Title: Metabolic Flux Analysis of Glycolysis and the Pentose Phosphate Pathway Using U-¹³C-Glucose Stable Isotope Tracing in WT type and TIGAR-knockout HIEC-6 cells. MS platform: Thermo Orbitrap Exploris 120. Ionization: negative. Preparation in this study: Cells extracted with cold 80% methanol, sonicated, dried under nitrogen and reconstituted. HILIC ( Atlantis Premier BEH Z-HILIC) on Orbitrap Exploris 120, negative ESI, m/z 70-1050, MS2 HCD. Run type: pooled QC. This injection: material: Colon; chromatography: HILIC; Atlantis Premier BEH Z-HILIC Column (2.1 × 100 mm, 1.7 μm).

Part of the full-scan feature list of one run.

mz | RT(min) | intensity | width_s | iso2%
111.031 | 5.69 | 6.1e4 | 7 | -
130.028 | 5.69 | 4.4e4 | 7 | -
121.035 | 5.70 | 2.0e5 | 10 | -
134.011 | 5.70 | 1.8e5 | 9 | -
134.023 | 5.70 | 7.9e4 | 5 | -
145.039 | 5.70 | 7.1e4 | 8 | -
95.036 | 5.70 | 5.4e4 | 5 | -
94.005 | 5.70 | 5.0e4 | 7 | -
99.994 | 5.70 | 4.1e4 | 7 | -
123.031 | 5.70 | 4.0e4 | 7 | -
112.999 | 5.70 | 1.5e5 | 7 | -
133.027 | 5.70 | 7.1e4 | 8 | -
83.013 | 5.70 | 5.3e4 | 4 | -
156.019 | 5.70 | 4.5e4 | 6 | -
148.039 | 5.70 | 2.6e4 | 2 | -
134.047 | 5.71 | 2.2e5 | 12 | -
122.035 | 5.71 | 1.0e5 | 8 | -
107.013 | 5.71 | 8.4e4 | 5 | -
136.015 | 5.71 | 5.6e4 | 5 | -
143.036 | 5.71 | 4.3e4 | 8 | -
127.989 | 5.71 | 3.6e4 | 6 | -
94.016 | 5.71 | 3.5e4 | 6 | -
158.035 | 5.71 | 3.1e4 | 7 | -
144.032 | 5.72 | 2.5e5 | 10 | -
92.013 | 5.72 | 2.2e5 | 7 | -
107.024 | 5.72 | 1.3e5 | 7 | -
90.010 | 5.72 | 1.0e5 | 7 | -
103.018 | 5.72 | 7.8e4 | 6 | -
133.039 | 5.72 | 7.1e4 | 8 | -
125.011 | 5.72 | 5.5e4 | 3 | -
142.016 | 5.72 | 4.6e4 | 7 | -
147.019 | 5.72 | 1.5e5 | 9 | -
82.028 | 5.72 | 1.3e5 | 8 | -
106.028 | 5.72 | 1.2e5 | 6 | -
134.035 | 5.72 | 8.6e4 | 8 | -
149.034 | 5.72 | 8.2e4 | 10 | -
119.036 | 5.72 | 7.7e4 | 9 | -
131.024 | 5.72 | 5.8e4 | 8 | -
150.018 | 5.72 | 4.3e4 | 6 | -
94.018 | 5.72 | 4.3e4 | 4 | -
112.015 | 5.73 | 2.4e5 | 9 | -
108.031 | 5.73 | 1.6e5 | 9 | -
82.017 | 5.73 | 5.2e4 | 5 | -
78.918 | 5.73 | 4.9e4 | 2 | -
142.051 | 5.73 | 2.2e4 | 52 | -
128.035 | 5.74 | 2.0e5 | 19 | -
78.977 | 5.74 | 1.4e5 | 5 | -
96.906 | 5.74 | 7.2e4 | 5 | -
78.943 | 5.74 | 5.7e4 | 6 | -
80.965 | 5.74 | 5.4e4 | 2 | -
154.028 | 5.74 | 3.6e4 | 4 | -
102.056 | 5.74 | 3.4e4 | 4 | -
136.964 | 5.74 | 2.9e4 | 3 | -
148.039 | 5.74 | 2.7e4 | 6 | -
154.975 | 5.75 | 3.4e4 | 4 | -
116.983 | 5.76 | 3.3e4 | 5 | -
116.072 | 5.76 | 1.1e5 | 12 | -
124.041 | 5.76 | 3.1e4 | 98 | -
143.984 | 5.76 | 2.3e4 | 3 | -
138.980 | 5.76 | 2.1e4 | 3 | -
130.087 | 5.77 | 2.4e5 | 36 | -
78.978 | 5.77 | 3.9e4 | 4 | -
138.030 | 5.77 | 2.6e4 | 5 | -
86.000 | 5.77 | 2.1e4 | 8 | -
88.040 | 5.78 | 1.4e5 | 12 | -
98.956 | 5.78 | 7.0e4 | 5 | -
122.976 | 5.78 | 1.9e4 | 5 | -
98.025 | 5.78 | 4.6e4 | 13 | -
135.895 | 5.79 | 1.5e5 | 3 | -
74.025 | 5.79 | 9.7e4 | 7 | -
84.991 | 5.80 | 2.2e5 | 6 | -
117.929 | 5.80 | 1.6e5 | 3 | -
133.014 | 5.81 | 1.8e5 | 6 | -
114.934 | 5.81 | 8.7e4 | 4 | -
150.971 | 5.81 | 2.5e4 | 3 | -
98.974 | 5.82 | 8.8e4 | 3 | -
141.924 | 5.82 | 2.3e4 | 7 | -
140.011 | 5.83 | 3.1e4 | 2 | -
120.981 | 5.83 | 2.4e4 | 3 | -
78.919 | 5.83 | 2.8e4 | 4 | -
73.029 | 5.84 | 1.7e5 | 3 | -
154.966 | 5.84 | 1.2e5 | 3 | -
83.025 | 5.84 | 9.4e4 | 7 | -
100.946 | 5.84 | 7.3e4 | 8 | -
134.047 | 5.85 | 1.9e5 | 4 | -
118.927 | 5.85 | 8.2e4 | 3 | -
120.035 | 5.85 | 3.2e4 | 3 | -
98.949 | 5.85 | 2.2e5 | 6 | -
121.016 | 5.85 | 2.1e5 | 7 | -
96.020 | 5.86 | 2.4e5 | 3 | -
118.933 | 5.87 | 3.2e4 | 4 | -
132.900 | 5.88 | 1.1e5 | 8 | -
112.999 | 5.88 | 7.3e4 | 5 | -
98.025 | 5.89 | 3.8e4 | 3 | -
112.052 | 5.90 | 2.4e5 | 10 | -
134.047 | 5.90 | 2.1e5 | 7 | -
99.926 | 5.90 | 1.3e5 | 7 | -
122.035 | 5.90 | 3.8e4 | 3 | -
73.029 | 5.91 | 1.8e5 | 8 | -
144.032 | 5.91 | 1.1e5 | 7 | -
109.016 | 5.91 | 1.2e5 | 3 | -
134.011 | 5.91 | 7.9e4 | 12 | -
156.991 | 5.91 | 2.1e4 | 118 | -
101.061 | 5.93 | 1.4e5 | 6 | -
74.025 | 5.93 | 7.9e4 | 3 | -
98.025 | 5.93 | 4.4e4 | 2 | -
122.035 | 5.93 | 4.2e4 | 5 | -
116.923 | 5.94 | 4.1e4 | 6 | -
116.921 | 5.94 | 1.9e4 | 5 | -
112.986 | 5.95 | 8.9e4 | 4 | -
79.957 | 5.95 | 3.1e4 | 3 | -
141.924 | 5.95 | 2.4e4 | 6 | -
134.901 | 5.95 | 1.9e4 | 14 | -
128.035 | 5.96 | 1.5e5 | 3 | -
111.020 | 5.96 | 7.1e4 | 8 | -
79.018 | 5.96 | 5.5e4 | 2 | -
80.917 | 5.96 | 4.1e4 | 12 | -
78.962 | 5.96 | 2.0e4 | 6 | -
98.949 | 5.97 | 2.4e5 | 3 | -
118.927 | 5.97 | 2.0e5 | 7 | -
137.892 | 5.97 | 1.2e5 | 9 | -
116.072 | 5.97 | 1.0e5 | 11 | -
100.946 | 5.97 | 7.8e4 | 2 | -
118.933 | 5.97 | 6.4e4 | 6 | -
98.025 | 5.97 | 4.7e4 | 2 | -
99.926 | 5.98 | 1.9e5 | 4 | -
83.025 | 5.98 | 9.8e4 | 6 | -
74.025 | 5.98 | 8.6e4 | 4 | -
134.888 | 5.99 | 2.5e4 | 12 | -
145.062 | 5.99 | 2.5e4 | 3 | -
111.020 | 6.00 | 6.2e4 | 3 | -
96.961 | 6.00 | 5.4e4 | 3 | -
98.949 | 6.01 | 2.5e5 | 3 | -
73.029 | 6.01 | 1.7e5 | 6 | -
118.016 | 6.01 | 1.6e5 | 8 | -
132.030 | 6.01 | 3.8e4 | 1 | -
112.052 | 6.02 | 2.1e5 | 2 | -
101.061 | 6.02 | 1.5e5 | 3 | -
93.023 | 6.02 | 2.1e4 | 4 | -
134.047 | 6.03 | 2.0e5 | 5 | -
112.986 | 6.03 | 9.7e4 | 6 | -
82.954 | 6.03 | 7.1e4 | 8 | -
78.919 | 6.03 | 4.3e4 | 5 | -
88.040 | 6.04 | 2.0e5 | 3 | -
128.035 | 6.04 | 1.7e5 | 3 | -
137.892 | 6.04 | 1.1e5 | 2 | -
74.025 | 6.04 | 8.1e4 | 4 | -
99.926 | 6.04 | 2.4e5 | 4 | -
112.922 | 6.04 | 6.1e4 | 15 | -
84.991 | 6.05 | 1.8e5 | 2 | -
111.020 | 6.05 | 6.4e4 | 9 | -
153.982 | 6.05 | 4.1e4 | 2 | -
122.035 | 6.05 | 4.0e4 | 4 | -
149.009 | 6.05 | 3.7e4 | 6 | -
72.993 | 6.05 | 3.2e4 | 8 | -
87.009 | 6.05 | 2.6e4 | 17 | -
121.016 | 6.06 | 2.2e5 | 12 | -
71.014 | 6.06 | 1.1e5 | 3 | -
96.960 | 6.06 | 9.8e4 | 4 | -
154.062 | 6.06 | 6.4e4 | 6 | -
80.917 | 6.06 | 5.2e4 | 8 | -
118.918 | 6.06 | 5.0e4 | 12 | -
112.052 | 6.06 | 2.2e5 | 9 | -
88.040 | 6.06 | 1.3e5 | 6 | -
108.032 | 6.06 | 7.9e4 | 6 | -
98.025 | 6.06 | 4.4e4 | 6 | -
118.051 | 6.06 | 3.7e4 | 32 | -
122.985 | 6.06 | 3.3e4 | 6 | -
75.009 | 6.07 | 4.0e4 | 15 | -
144.032 | 6.08 | 1.2e5 | 3 | -
112.015 | 6.08 | 1.1e5 | 1 | -
98.974 | 6.08 | 2.1e4 | 9 | -
116.941 | 6.08 | 1.9e4 | 7 | -
84.991 | 6.08 | 1.7e5 | 2 | -
73.029 | 6.08 | 1.7e5 | 6 | -
94.981 | 6.08 | 7.9e4 | 8 | -
117.933 | 6.08 | 2.3e4 | 6 | -
109.016 | 6.09 | 1.2e5 | 3 | -
71.014 | 6.09 | 1.0e5 | 12 | -
118.933 | 6.09 | 9.2e4 | 5 | -
74.025 | 6.09 | 8.9e4 | 8 | -
116.924 | 6.09 | 7.4e4 | 5 | -
126.031 | 6.09 | 3.7e4 | 33 | -
80.002 | 6.10 | 2.2e5 | 16 | -
122.034 | 6.10 | 4.4e4 | 2 | -
101.024 | 6.10 | 3.3e4 | 33 | -
131.035 | 6.10 | 2.8e4 | 5 | -
84.991 | 6.11 | 1.7e5 | 1 | -
100.934 | 6.11 | 5.7e4 | 68 | -
98.949 | 6.12 | 2.4e5 | 6 | -
98.964 | 6.12 | 4.8e4 | 1 | -
132.900 | 6.14 | 2.6e5 | 21 | -
118.016 | 6.14 | 2.4e5 | 10 | -
109.016 | 6.14 | 1.7e5 | 4 | -
79.957 | 6.14 | 1.5e5 | 2 | -
118.942 | 6.14 | 1.2e5 | 3 | -
134.011 | 6.14 | 1.0e5 | 5 | -
108.032 | 6.14 | 1.0e5 | 7 | -
116.072 | 6.14 | 9.9e4 | 5 | -
120.020 | 6.14 | 8.3e4 | 6 | -
84.991 | 6.15 | 2.3e5 | 3 | -
90.010 | 6.15 | 6.3e4 | 13 | -
92.025 | 6.15 | 6.3e4 | 18 | -
114.949 | 6.15 | 5.5e4 | 20 | -
112.015 | 6.16 | 1.7e5 | 5 | -
104.013 | 6.16 | 1.7e5 | 9 | 7
144.032 | 6.16 | 1.5e5 | 5 | -
112.999 | 6.16 | 1.1e5 | 10 | -
83.025 | 6.16 | 9.9e4 | 3 | -
79.018 | 6.16 | 9.0e4 | 12 | -
122.035 | 6.16 | 5.4e4 | 5 | -
138.890 | 6.16 | 5.1e4 | 20 | -
130.028 | 6.16 | 2.5e4 | 12 | -
126.949 | 6.16 | 2.1e4 | 5 | -
120.020 | 6.16 | 7.7e4 | 3 | -
112.052 | 6.17 | 2.0e5 | 2 | -
88.040 | 6.17 | 1.1e5 | 19 | -
112.986 | 6.17 | 9.1e4 | 6 | -
146.046 | 6.17 | 6.1e4 | 2 | -
141.924 | 6.17 | 3.0e4 | 16 | -
134.047 | 6.18 | 1.8e5 | 3 | -
118.918 | 6.18 | 5.5e4 | 6 | -
98.025 | 6.18 | 4.3e4 | 2 | -
144.032 | 6.19 | 1.3e5 | 7 | -
79.018 | 6.19 | 6.8e4 | 3 | -
134.902 | 6.19 | 2.9e4 | 7 | -
154.062 | 6.19 | 2.1e4 | 16 | -
82.954 | 6.20 | 8.9e4 | 9 | -
74.025 | 6.20 | 7.7e4 | 3 | -
98.025 | 6.20 | 4.1e4 | 2 | -
100.946 | 6.21 | 9.0e4 | 11 | -
76.970 | 6.21 | 3.1e4 | 33 | -
135.043 | 6.22 | 2.5e5 | 3 | -
99.926 | 6.22 | 2.5e5 | 6 | -
112.015 | 6.22 | 1.1e5 | 3 | -
83.025 | 6.22 | 9.1e4 | 2 | -
108.032 | 6.22 | 7.6e4 | 1 | -
111.020 | 6.22 | 5.9e4 | 4 | -
134.889 | 6.22 | 3.4e4 | 2 | -
118.016 | 6.23 | 1.6e5 | 2 | -
109.016 | 6.23 | 1.3e5 | 3 | -
118.933 | 6.23 | 1.0e5 | 6 | -
134.011 | 6.23 | 7.8e4 | 3 | -
120.034 | 6.23 | 3.7e4 | 4 | -
133.027 | 6.23 | 3.2e4 | 3 | -
121.016 | 6.23 | 2.1e5 | 10 | -
73.029 | 6.23 | 1.8e5 | 5 | -
101.061 | 6.23 | 1.6e5 | 3 | -
116.933 | 6.23 | 1.1e5 | 5 | -
94.981 | 6.23 | 7.2e4 | 3 | -
120.020 | 6.23 | 6.0e4 | 8 | -
117.932 | 6.23 | 2.1e4 | 3 | -
130.087 | 6.24 | 1.8e5 | 14 | -
98.025 | 6.24 | 4.3e4 | 2 | -
118.918 | 6.25 | 5.1e4 | 4 | -
122.035 | 6.25 | 3.7e4 | 6 | -
96.020 | 6.25 | 2.1e5 | 2 | -
100.946 | 6.25 | 7.4e4 | 5 | -
134.011 | 6.25 | 6.4e4 | 5 | -
143.108 | 6.25 | 5.9e4 | 4 | -
118.016 | 6.26 | 1.4e5 | 7 | -
83.025 | 6.26 | 9.6e4 | 4 | -
111.009 | 6.26 | 4.9e4 | 2 | -
143.916 | 6.27 | 1.4e5 | 38 | -
108.032 | 6.27 | 6.0e4 | 4 | -
75.009 | 6.27 | 3.5e4 | 10 | -
98.956 | 6.27 | 2.5e4 | 4 | -
112.052 | 6.28 | 1.9e5 | 2 | -
94.981 | 6.28 | 7.6e4 | 3 | -
73.029 | 6.30 | 1.8e5 | 3 | -
98.025 | 6.30 | 4.5e4 | 7 | -
132.030 | 6.31 | 2.0e4 | 4 | -
112.015 | 6.31 | 7.7e4 | 4 | -
113.036 | 6.31 | 2.0e4 | 4 | -
134.889 | 6.32 | 2.7e4 | 4 | -
98.949 | 6.33 | 2.1e5 | 5 | -
101.061 | 6.34 | 1.7e5 | 5 | -
83.025 | 6.34 | 1.0e5 | 4 | -
100.946 | 6.34 | 7.2e4 | 5 | -
74.025 | 6.34 | 6.7e4 | 6 | -
111.020 | 6.34 | 6.1e4 | 4 | -
82.954 | 6.34 | 5.6e4 | 4 | -
118.927 | 6.34 | 2.1e5 | 6 | -
135.042 | 6.34 | 1.9e5 | 3 | -
108.032 | 6.34 | 6.7e4 | 4 | -
112.986 | 6.35 | 9.0e4 | 6 | -
73.029 | 6.36 | 1.9e5 | 4 | -
118.016 | 6.36 | 1.5e5 | 1 | -
118.933 | 6.36 | 6.8e4 | 7 | -
114.949 | 6.36 | 4.1e4 | 3 | -
128.035 | 6.37 | 1.3e5 | 2 | -
134.899 | 6.37 | 5.9e4 | 2 | -
122.035 | 6.37 | 3.6e4 | 5 | -
98.949 | 6.37 | 2.2e5 | 7 | -
135.042 | 6.37 | 2.1e5 | 2 | -
109.016 | 6.37 | 1.1e5 | 4 | -
144.032 | 6.37 | 1.0e5 | 6 | -
104.013 | 6.37 | 1.0e5 | 3 | -
112.015 | 6.37 | 9.7e4 | 4 | -
112.999 | 6.37 | 6.7e4 | 3 | -
111.020 | 6.37 | 6.0e4 | 11 | -
80.002 | 6.38 | 1.9e5 | 7 | -
118.016 | 6.38 | 1.4e5 | 2 | -
134.901 | 6.38 | 2.8e4 | 17 | -
132.900 | 6.39 | 2.1e5 | 7 | -
143.108 | 6.39 | 6.3e4 | 17 | -
101.061 | 6.39 | 1.7e5 | 4 | -
128.035 | 6.39 | 1.3e5 | 3 | -
144.032 | 6.39 | 1.1e5 | 4 | -
112.015 | 6.39 | 1.0e5 | 6 | -
94.981 | 6.39 | 7.6e4 | 7 | -
134.888 | 6.39 | 3.1e4 | 10 | -
74.025 | 6.40 | 6.7e4 | 3 | -
99.926 | 6.41 | 2.4e5 | 12 | -
116.072 | 6.41 | 9.0e4 | 9 | -
112.986 | 6.41 | 8.8e4 | 5 | -
111.031 | 6.42 | 2.2e4 | 16 | -
96.020 | 6.42 | 2.4e5 | 11 | -
84.991 | 6.42 | 1.7e5 | 3 | -
112.922 | 6.42 | 5.8e4 | 21 | -
137.892 | 6.43 | 1.5e5 | 5 | -
104.013 | 6.43 | 1.1e5 | 3 | -
83.025 | 6.43 | 9.3e4 | 5 | -
118.918 | 6.43 | 4.6e4 | 16 | -
119.017 | 6.44 | 7.4e4 | 18 | -
141.924 | 6.44 | 2.8e4 | 22 | -
135.042 | 6.44 | 2.4e5 | 6 | -
112.999 | 6.44 | 7.4e4 | 6 | -
82.954 | 6.44 | 7.3e4 | 10 | -
114.949 | 6.44 | 4.5e4 | 5 | -
98.025 | 6.44 | 4.5e4 | 3 | -
118.016 | 6.45 | 1.6e5 | 7 | -
116.933 | 6.45 | 9.7e4 | 9 | -
79.018 | 6.45 | 6.2e4 | 13 | -
122.035 | 6.45 | 3.6e4 | 3 | -
132.923 | 6.45 | 3.3e4 | 15 | -
101.061 | 6.46 | 1.7e5 | 3 | -
99.926 | 6.47 | 2.5e5 | 3 | -
112.986 | 6.47 | 1.0e5 | 10 | -
104.013 | 6.48 | 1.1e5 | 5 | -
108.032 | 6.48 | 7.4e4 | 13 | -
94.981 | 6.48 | 7.3e4 | 1 | -
133.027 | 6.48 | 3.3e4 | 20 | -
100.926 | 6.48 | 3.2e4 | 40 | -
132.900 | 6.49 | 2.1e5 | 10 | -
144.032 | 6.49 | 1.1e5 | 3 | -
98.949 | 6.50 | 2.0e5 | 6 | -
101.061 | 6.50 | 1.7e5 | 3 | -
112.015 | 6.50 | 1.1e5 | 8 | -
80.002 | 6.50 | 2.2e5 | 6 | -
120.020 | 6.50 | 6.2e4 | 12 | -
73.029 | 6.51 | 2.0e5 | 5 | -
130.087 | 6.51 | 1.9e5 | 6 | -
109.016 | 6.51 | 1.3e5 | 15 | -
134.047 | 6.52 | 2.3e5 | 3 | -
101.061 | 6.52 | 1.6e5 | 3 | -
94.981 | 6.52 | 7.4e4 | 3 | -
78.919 | 6.52 | 3.8e4 | 16 | -
80.002 | 6.52 | 1.9e5 | 3 | -
116.924 | 6.52 | 8.6e4 | 6 | -
134.011 | 6.52 | 7.5e4 | 3 | -
112.999 | 6.52 | 7.1e4 | 6 | -
84.991 | 6.53 | 1.7e5 | 3 | -
122.035 | 6.53 | 3.8e4 | 5 | -
92.013 | 6.54 | 7.7e4 | 7 | -
112.052 | 6.55 | 2.0e5 | 18 | -
82.954 | 6.55 | 6.9e4 | 28 | -
74.025 | 6.55 | 6.7e4 | 6 | -
76.970 | 6.55 | 3.4e4 | 17 | -
94.981 | 6.55 | 7.7e4 | 4 | -
71.014 | 6.55 | 4.3e4 | 7 | -
80.002 | 6.56 | 1.7e5 | 3 | -
111.020 | 6.56 | 7.2e4 | 3 | -
134.889 | 6.56 | 3.1e4 | 4 | -
157.014 | 6.57 | 8.5e4 | 3 | -
113.024 | 6.57 | 2.1e4 | 4 | -
128.035 | 6.57 | 1.4e5 | 10 | -
130.087 | 6.58 | 1.7e5 | 22 | -
98.025 | 6.58 | 4.6e4 | 4 | -
88.040 | 6.59 | 1.1e5 | 26 | -
114.949 | 6.59 | 6.9e4 | 4 | -
115.004 | 6.60 | 2.0e5 | 7 | -
114.934 | 6.60 | 1.8e5 | 3 | -
96.009 | 6.60 | 4.8e4 | 35 | -
99.009 | 6.60 | 2.7e4 | 8 | -
95.025 | 6.61 | 9.1e4 | 6 | -
83.025 | 6.61 | 8.4e4 | 3 | -
115.004 | 6.62 | 2.0e5 | 6 | -
128.035 | 6.62 | 1.4e5 | 3 | -
111.009 | 6.62 | 1.3e5 | 3 | -
71.014 | 6.62 | 5.2e4 | 4 | -
156.945 | 6.62 | 5.2e4 | 7 | -
114.949 | 6.63 | 9.1e4 | 2 | -
95.025 | 6.64 | 9.7e4 | 2 | -
96.960 | 6.64 | 3.8e4 | 13 | -
75.009 | 6.64 | 3.4e4 | 60 | -
112.986 | 6.64 | 8.8e4 | 3 | -
96.009 | 6.64 | 7.5e4 | 8 | -
116.072 | 6.65 | 8.2e4 | 6 | -
74.025 | 6.65 | 6.3e4 | 9 | -
